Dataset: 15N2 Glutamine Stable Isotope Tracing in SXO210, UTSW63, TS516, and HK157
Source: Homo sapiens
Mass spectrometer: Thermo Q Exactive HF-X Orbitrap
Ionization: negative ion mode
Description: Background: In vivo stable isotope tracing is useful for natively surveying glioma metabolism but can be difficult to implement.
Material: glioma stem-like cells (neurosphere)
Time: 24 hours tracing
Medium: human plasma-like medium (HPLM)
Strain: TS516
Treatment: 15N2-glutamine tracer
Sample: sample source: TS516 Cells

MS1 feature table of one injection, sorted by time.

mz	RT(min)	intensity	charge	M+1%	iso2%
302.947	5.39	1.8e5	-	-	-
236.918	5.39	1.7e5	-	-	-
140.985	5.39	1.3e5	-	-	-
228.982	5.39	8.9e4	-	-	-
131.071	5.39	4.4e4	-	-	-
109.004	5.41	7.8e5	-	-	-
87.045	5.41	7.3e5	-	-	-
229.111	5.41	9.6e4	-	-	-
424.886	5.41	4.6e4	-	-	-
119.059	5.41	4.4e4	-	-	-
163.072	5.43	1.3e5	-	-	-
368.919	5.43	1.2e5	-	-	-
286.973	5.43	9.6e4	-	-	-
137.996	5.43	6.2e4	-	-	-
194.940	5.43	4.5e4	-	-	-
384.893	5.45	1.1e5	-	-	-
223.093	5.45	7.8e4	-	-	-
276.943	5.45	5.2e4	-	-	-
181.009	5.46	2.7e5	-	-	-
196.983	5.46	8.0e4	-	-	-
132.012	5.48	1.4e5	-	-	-
164.110	5.48	9.4e4	-	-	-
214.015	5.48	8.5e4	-	-	-
374.920	5.48	4.4e4	-	-	-
178.051	5.50	2.4e5	-	-	-
204.064	5.50	1.8e5	-	-	-
368.012	5.50	8.1e4	-	-	-
400.867	5.50	6.8e4	-	-	-
385.113	5.50	5.3e4	-	-	-
450.016	5.50	4.9e4	-	-	-
352.039	5.50	4.9e4	-	-	-
249.049	5.52	5.2e5	1	12	-
147.045	5.52	2.5e5	1	11	-
262.048	5.52	2.4e5	-	-	-
351.132	5.52	1.9e5	1	21	-
168.949	5.52	1.1e5	-	-	-
160.061	5.52	9.4e4	-	-	-
384.959	5.52	8.5e4	-	-	-
229.113	5.52	8.4e4	-	-	-
173.082	5.52	8.2e4	-	-	-
